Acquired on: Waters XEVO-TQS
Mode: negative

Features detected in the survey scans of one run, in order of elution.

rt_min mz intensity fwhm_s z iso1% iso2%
9.55 327.202 1.3e6 16 - - -
9.55 340.901 1.2e6 34 - - -
9.59 119.009 3.8e6 11 - - -
9.59 119.329 2.2e6 37 - - -
9.59 140.585 1.5e6 47 - - -
9.59 196.988 1.4e6 47 - - -
9.59 266.577 1.4e6 16 - - -
9.64 292.569 2.2e6 26 - - -
9.72 77.201 2.7e6 21 - - -
9.72 451.710 2.1e6 29 - - -
9.72 147.115 1.9e6 26 - - -
9.77 280.789 1.7e6 21 - - -
9.77 266.641 1.5e6 16 - - -
9.81 266.705 2.6e6 24 - - -
9.81 285.207 1.1e6 18 - - -
9.86 76.753 2.4e6 71 - - -
9.86 146.667 1.8e6 32 - - -
9.90 94.936 6.1e6 140 - - -
9.90 119.265 2.7e6 66 - - -
9.90 77.137 2.6e6 50 - - -
9.90 479.619 1.7e6 18 - - -
9.90 141.289 1.5e6 34 - - -
9.94 281.109 2.9e6 34 - - -
9.94 76.945 2.0e6 74 - - -
9.94 340.645 1.5e6 29 - - -
9.94 297.882 1.4e6 26 - - -
9.99 76.625 2.5e6 79 - - -
9.99 173.108 1.6e6 34 - - -
9.99 252.813 1.3e6 21 - - -
9.99 123.427 1.2e6 53 - - -
10.03 179.767 2.7e6 124 - - -
10.03 421.047 1.9e6 18 - - -
10.03 76.561 1.8e6 42 - - -
10.08 76.881 2.4e6 97 - - -
10.08 213.057 1.3e6 21 - - -
10.12 298.010 2.7e6 24 - - -
10.12 327.010 2.1e6 50 - - -
10.12 95.320 2.0e6 47 - - -
10.12 267.282 1.7e6 24 - - -
10.12 135.015 1.5e6 24 - - -
10.16 118.881 3.3e6 79 - - -
10.16 227.398 2.5e6 42 - - -
10.16 284.758 1.7e6 11 - - -
10.16 479.875 1.5e6 16 - - -
10.21 126.116 3.4e6 45 - - -
10.21 312.734 3.1e6 97 - - -
10.21 312.798 3.0e6 47 - - -
10.21 266.961 2.1e6 45 - - -
10.21 125.604 2.0e6 16 - - -
10.21 285.015 1.8e6 37 - - -
10.21 256.847 1.7e6 18 - - -
10.25 118.689 3.1e6 55 - - -
10.25 227.334 2.3e6 18 - - -
10.25 280.789 2.2e6 18 - - -
10.25 269.330 1.8e6 50 - - -
10.25 268.754 1.8e6 50 - - -
10.25 203.710 1.8e6 18 - - -
10.25 313.374 1.8e6 42 - - -
10.25 267.089 1.6e6 18 - - -
10.25 480.131 1.6e6 21 - - -
10.25 125.540 1.5e6 58 - - -
10.25 281.365 1.5e6 18 - - -
10.34 256.655 2.8e6 29 - - -
10.34 452.414 2.5e6 18 - - -
10.34 268.818 2.4e6 37 - - -
10.34 312.606 2.2e6 11 - - -
10.34 264.657 2.0e6 34 - - -
10.34 158.896 1.9e6 45 - - -
10.34 285.271 1.9e6 40 - - -
10.34 297.818 1.6e6 21 - - -
10.38 265.105 2.2e6 21 - - -
10.43 340.517 2.7e6 21 - - -
10.43 226.950 2.1e6 66 - - -
10.43 285.143 1.7e6 32 - - -
10.43 366.955 1.7e6 13 - - -
10.43 451.774 1.5e6 18 - - -
10.43 480.451 1.5e6 37 - - -
10.47 326.498 4.1e6 50 - - -
10.47 284.694 3.1e6 66 - - -
10.47 226.886 2.0e6 58 - - -
10.47 227.206 2.0e6 32 - - -
10.47 284.886 1.9e6 32 - - -
10.52 180.023 3.8e6 63 - - -
10.52 179.895 3.5e6 232 - - -
10.52 327.330 2.9e6 47 - - -
10.52 179.831 2.7e6 47 - - -
10.52 253.197 2.5e6 40 - - -
10.52 312.990 2.5e6 37 - - -
10.52 241.034 2.2e6 79 - - -
10.52 297.946 1.8e6 69 - - -
10.52 341.349 1.6e6 37 - - -
10.56 253.069 2.5e6 84 - - -
10.56 297.626 2.4e6 63 - - -
10.56 241.162 2.1e6 50 - - -
10.56 632.284 1.9e6 24 - - -
10.60 327.266 3.2e6 155 - - -
10.60 146.923 2.3e6 69 - - -
10.60 265.233 2.0e6 71 - - -
10.60 421.176 1.5e6 29 - - -
10.65 266.705 2.6e6 69 - - -
10.65 146.987 2.5e6 21 - - -
10.65 268.882 2.2e6 42 - - -
10.65 253.390 1.8e6 37 - - -
10.65 452.030 1.4e6 53 - - -
10.69 326.113 6.6e6 47 - - -
10.69 227.014 3.3e6 42 - - -
10.69 256.655 3.1e6 26 - - -
10.69 479.747 2.7e6 47 - - -
10.69 576.276 2.4e6 24 - - -
10.69 296.474 2.3e6 55 - - -
10.73 452.286 2.9e6 58 - - -
10.73 421.880 2.6e6 50 - - -
10.73 341.285 2.4e6 26 - - -
10.73 253.133 2.4e6 32 - - -
10.73 451.774 2.4e6 32 - - -
10.73 209.792 2.4e6 21 - - -
10.73 151.469 1.5e6 29 - - -
10.78 61.451 3.1e6 61 - - -
10.78 298.138 2.5e6 16 - - -
10.78 451.710 2.3e6 155 - - -
10.78 241.290 2.0e6 34 - - -
10.78 240.842 1.9e6 66 - - -
10.78 452.222 1.7e6 42 - - -
10.82 479.619 3.6e6 47 - - -
10.82 179.703 2.4e6 37 - - -
10.82 299.034 2.4e6 24 - - -
10.82 340.837 1.7e6 50 - - -
10.82 367.211 1.5e6 24 - - -
10.82 327.458 1.4e6 16 - - -
10.87 269.202 2.9e6 116 - - -
10.87 172.916 2.0e6 24 - - -
10.87 340.773 1.9e6 29 - - -
10.91 311.582 6.9e6 192 - - -
10.91 265.105 2.7e6 18 - - -
10.91 179.831 2.3e6 42 - - -
10.91 77.009 2.2e6 74 - - -
10.95 267.154 2.5e6 55 - - -
10.95 281.109 2.0e6 34 - - -
10.95 297.882 1.9e6 18 - - -
10.95 284.758 1.7e6 40 - - -
11.00 296.730 8.1e6 158 - - -
11.00 478.659 5.8e6 34 - - -
11.00 179.575 2.6e6 58 - - -
11.00 327.394 2.5e6 124 - - -
11.00 257.039 2.3e6 42 - - -
11.00 298.266 2.1e6 79 - - -
11.00 451.838 2.0e6 37 - - -
11.00 285.015 1.9e6 18 - - -
11.04 479.363 4.0e6 21 - - -
11.04 241.226 3.8e6 53 - - -
11.04 180.215 2.7e6 40 - - -
11.04 422.136 2.7e6 24 - - -
11.04 281.173 2.7e6 84 - - -
11.04 76.817 2.5e6 105 - - -
11.04 253.326 2.0e6 29 - - -
11.04 280.789 2.0e6 45 - - -
11.04 180.279 1.9e6 79 - - -
11.04 241.354 1.9e6 74 - - -
11.04 240.970 1.8e6 69 - - -
11.04 479.875 1.7e6 21 - - -
11.09 478.531 7.3e6 153 - - -
11.09 312.990 3.4e6 142 - - -
11.09 324.449 3.1e6 90 - - -
11.09 227.142 2.6e6 69 - - -
11.09 281.365 2.4e6 24 - - -
11.09 253.197 2.2e6 24 - - -
11.09 452.094 2.1e6 21 - - -
11.09 264.977 2.0e6 37 - - -
11.09 284.886 1.9e6 24 - - -
11.09 398.643 1.8e6 29 - - -
11.09 172.724 1.4e6 18 - - -
11.13 312.542 3.9e6 58 - - -
11.13 341.221 3.2e6 53 - - -
11.13 312.862 2.6e6 192 - - -
11.13 146.923 2.4e6 16 - - -
11.13 150.445 2.3e6 140 - - -
11.13 266.833 2.1e6 21 - - -
11.17 339.557 7.2e6 187 - - -
11.17 339.621 5.0e6 42 - - -
11.17 451.582 3.1e6 79 - - -
11.17 297.690 2.9e6 105 - - -
11.17 265.169 2.8e6 26 - - -
11.17 297.946 2.7e6 13 - - -
11.17 340.709 2.7e6 95 - - -
11.17 241.098 2.6e6 34 - - -
11.17 125.796 2.5e6 116 - - -
11.17 126.116 2.5e6 16 - - -
11.17 420.791 2.1e6 26 - - -
11.17 114.336 2.1e6 53 - - -
11.17 124.195 1.8e6 16 - - -
11.17 226.886 1.6e6 18 - - -
11.17 298.330 1.5e6 26 - - -
11.22 284.694 3.0e6 21 - - -
11.22 280.981 2.9e6 121 - - -
11.22 269.266 2.7e6 140 - - -
11.22 341.349 2.6e6 13 - - -
11.22 341.029 2.5e6 98 - - -
11.22 253.261 2.4e6 45 - - -
11.22 269.330 2.2e6 55 - - -
11.22 284.950 2.0e6 24 - - -
11.22 266.897 1.8e6 24 - - -
11.22 226.822 1.7e6 58 - - -
11.26 280.917 3.6e6 90 - - -
11.26 451.646 3.6e6 95 - - -
11.26 252.813 3.0e6 29 - - -
11.26 252.941 2.3e6 16 - - -
11.31 310.493 7.9e6 26 - - -
11.31 267.089 3.4e6 34 - - -
11.31 326.946 3.3e6 224 - - -
11.31 180.087 3.1e6 129 - - -
11.31 479.555 3.1e6 203 - - -
11.31 280.853 2.8e6 169 - - -
11.31 209.856 2.4e6 24 - - -
11.31 341.093 1.9e6 50 - - -
11.31 227.398 1.8e6 21 - - -
11.31 77.073 1.8e6 16 - - -
11.31 77.137 1.6e6 21 - - -
11.35 326.433 5.5e6 58 - - -
11.35 477.635 3.5e6 221 - - -
11.35 338.468 3.5e6 155 - - -
11.35 180.151 3.1e6 119 - - -
11.35 479.619 2.8e6 82 - - -
11.35 266.769 1.9e6 97 - - -
11.35 76.753 1.9e6 34 - - -
11.35 76.561 1.8e6 29 - - -
11.35 253.390 1.7e6 34 - - -
11.35 265.233 1.6e6 32 - - -
11.35 285.143 1.5e6 16 - - -
11.35 158.960 1.5e6 34 - - -
11.35 118.561 1.4e6 18 - - -
11.39 326.241 7.3e6 50 - - -
11.39 478.787 5.8e6 47 - - -
11.39 326.626 4.2e6 34 - - -
11.39 209.792 3.8e6 21 - - -
11.39 297.562 3.5e6 45 - - -
11.39 326.690 3.2e6 155 - - -
11.39 209.984 3.2e6 21 - - -
11.39 210.112 2.9e6 29 - - -
11.39 341.157 2.5e6 177 - - -
11.39 451.838 2.4e6 24 - - -
11.39 227.334 2.2e6 74 - - -
11.39 452.030 2.1e6 45 - - -
11.39 421.047 2.0e6 26 - - -
11.39 452.158 1.9e6 47 - - -
11.44 146.731 2.5e6 90 - - -
11.44 451.774 2.4e6 53 - - -
11.44 147.051 2.1e6 16 - - -
11.44 123.491 2.1e6 87 - - -
11.44 269.394 2.0e6 53 - - -
11.44 479.683 1.7e6 18 - - -
11.44 327.522 1.3e6 26 - - -
11.48 327.330 3.2e6 179 - - -
11.48 340.581 2.7e6 129 - - -
11.48 298.138 2.6e6 37 - - -
11.48 179.639 2.6e6 53 - - -
11.48 298.074 2.3e6 69 - - -
11.48 217.155 1.7e6 16 - - -
11.53 340.069 4.4e6 132 - - -
11.53 327.010 3.7e6 187 - - -
11.53 479.427 3.4e6 169 - - -
11.53 281.301 2.9e6 82 - - -
11.53 179.703 2.5e6 55 - - -
11.53 253.197 2.4e6 21 - - -
11.53 281.109 2.2e6 24 - - -
11.53 327.458 2.0e6 32 - - -
11.53 76.689 1.8e6 34 - - -
11.57 297.498 4.2e6 163 - - -
11.57 264.849 1.9e6 61 - - -
11.61 326.818 4.2e6 74 - - -
11.61 478.979 4.0e6 124 - - -
11.61 269.138 3.3e6 150 - - -
11.61 76.625 2.7e6 29 - - -
11.61 310.429 2.5e6 24 - - -
11.61 266.961 2.2e6 40 - - -
11.61 421.880 2.2e6 21 - - -
11.61 256.655 2.1e6 32 - - -
11.66 339.749 4.2e6 63 - - -
11.66 339.813 3.5e6 211 - - -
11.66 313.374 2.5e6 37 - - -
11.66 296.474 2.5e6 45 - - -
11.66 265.041 2.4e6 18 - - -
11.66 118.817 2.3e6 71 - - -
11.66 241.034 2.0e6 47 - - -
11.66 180.343 2.0e6 21 - - -
11.66 353.128 1.8e6 32 - - -
11.66 422.200 1.8e6 26 - - -
11.70 326.561 3.3e6 174 - - -
11.70 95.256 2.2e6 76 - - -
11.70 313.310 2.2e6 82 - - -
11.70 297.882 2.0e6 34 - - -
11.70 268.818 2.0e6 18 - - -
11.70 156.783 2.0e6 26 - - -
11.70 266.705 1.8e6 16 - - -
11.74 297.370 6.3e6 174 - - -
11.74 313.054 3.2e6 153 - - -
11.74 340.453 3.1e6 140 - - -
11.74 421.111 2.8e6 32 - - -
11.74 340.965 1.8e6 87 - - -
11.74 156.975 1.6e6 21 - - -
11.79 311.710 7.4e6 161 - - -
11.79 340.517 2.8e6 132 - - -
11.79 209.728 2.6e6 37 - - -
11.79 226.822 2.4e6 21 - - -
11.79 267.218 2.0e6 11 - - -
11.79 299.162 1.8e6 29 - - -
11.83 297.114 9.2e6 219 - - -
11.83 297.242 8.9e6 113 - - -
11.83 327.074 3.7e6 132 - - -
11.83 449.597 3.6e6 213 - - -
11.83 210.048 2.9e6 45 - - -
11.83 124.195 2.7e6 32 - - -
11.83 146.923 2.7e6 87 - - -
11.83 125.540 2.5e6 18 - - -
11.83 209.920 2.5e6 74 - - -
11.83 452.094 1.8e6 16 - - -
11.88 281.237 3.5e6 142 - - -
11.88 421.944 2.1e6 47 - - -
11.88 209.664 2.0e6 34 - - -
11.88 267.282 2.0e6 32 - - -
11.88 298.266 2.0e6 18 - - -
11.88 337.252 1.8e6 16 - - -
11.88 227.014 1.7e6 21 - - -
11.92 339.877 4.8e6 21 - - -
11.92 147.115 3.6e6 90 - - -
11.92 284.694 3.0e6 100 - - -
11.92 281.173 2.3e6 79 - - -
11.92 264.913 2.0e6 55 - - -
11.92 285.271 2.0e6 55 - - -
11.92 298.010 2.0e6 21 - - -
11.92 257.231 1.6e6 21 - - -
11.96 324.449 3.5e6 61 - - -
11.96 312.734 2.6e6 37 - - -
11.96 632.412 2.3e6 16 - - -
11.96 226.950 2.3e6 45 - - -
11.96 313.374 2.2e6 24 - - -
11.96 179.831 2.1e6 63 - - -
11.96 341.093 2.0e6 45 - - -
11.96 227.142 1.9e6 29 - - -
12.01 479.299 4.6e6 45 - - -
12.01 340.837 2.6e6 21 - - -
12.01 241.162 2.3e6 69 - - -
12.01 298.330 1.9e6 13 - - -
12.05 326.754 3.0e6 203 - - -
12.05 227.206 2.2e6 13 - - -
12.05 284.950 2.0e6 32 - - -
12.05 340.645 1.7e6 40 - - -
12.05 135.975 1.6e6 29 - - -
12.05 576.276 1.5e6 37 - - -
12.10 296.858 9.1e6 190 - - -
12.10 209.856 2.3e6 42 - - -
12.10 94.488 2.2e6 26 - - -
12.10 420.983 2.1e6 21 - - -
12.10 280.725 2.0e6 55 - - -
12.14 325.857 5.6e6 148 - - -
12.14 158.768 2.6e6 18 - - -
12.14 158.703 1.9e6 37 - - -
12.14 575.956 1.8e6 32 - - -
12.18 61.451 3.6e6 53 - - -
12.18 327.202 2.9e6 195 - - -
12.18 253.261 2.0e6 21 - - -
12.18 422.264 1.8e6 18 - - -
12.18 240.906 1.7e6 18 - - -
12.23 269.394 2.9e6 40 - - -
12.23 281.365 2.6e6 53 - - -
12.23 253.069 2.3e6 53 - - -
12.23 285.207 1.6e6 24 - - -
12.27 451.518 5.5e6 61 - - -
12.27 269.074 2.7e6 171 - - -
12.27 147.244 2.2e6 42 - - -
12.27 268.754 2.1e6 124 - - -
12.27 136.040 2.0e6 16 - - -
12.32 313.182 2.9e6 179 - - -
12.32 150.445 2.8e6 21 - - -
12.32 280.789 2.3e6 76 - - -
12.32 327.458 2.0e6 32 - - -
12.32 267.154 2.0e6 37 - - -
12.32 227.270 1.8e6 42 - - -
12.36 312.606 3.5e6 29 - - -
12.36 268.946 2.9e6 119 - - -
12.36 252.877 2.5e6 61 - - -
12.36 256.655 2.3e6 26 - - -
12.36 172.660 2.2e6 53 - - -
12.40 312.670 3.1e6 84 - - -
12.40 312.926 2.5e6 53 - - -
12.40 269.458 2.4e6 18 - - -
12.40 452.478 1.8e6 47 - - -
12.40 253.197 1.8e6 37 - - -
12.45 254.542 5.1e6 45 - - -
12.45 146.731 2.8e6 66 - - -
12.45 126.180 2.6e6 21 - - -
12.45 298.074 2.5e6 34 - - -
12.45 156.911 1.8e6 42 - - -
12.45 198.845 1.6e6 21 - - -
12.49 281.301 2.6e6 26 - - -
12.49 420.919 2.6e6 74 - - -
12.49 298.138 2.2e6 37 - - -
12.49 313.374 2.1e6 18 - - -
12.49 227.014 2.1e6 26 - - -
12.49 241.034 2.1e6 16 - - -
12.49 267.025 1.8e6 45 - - -
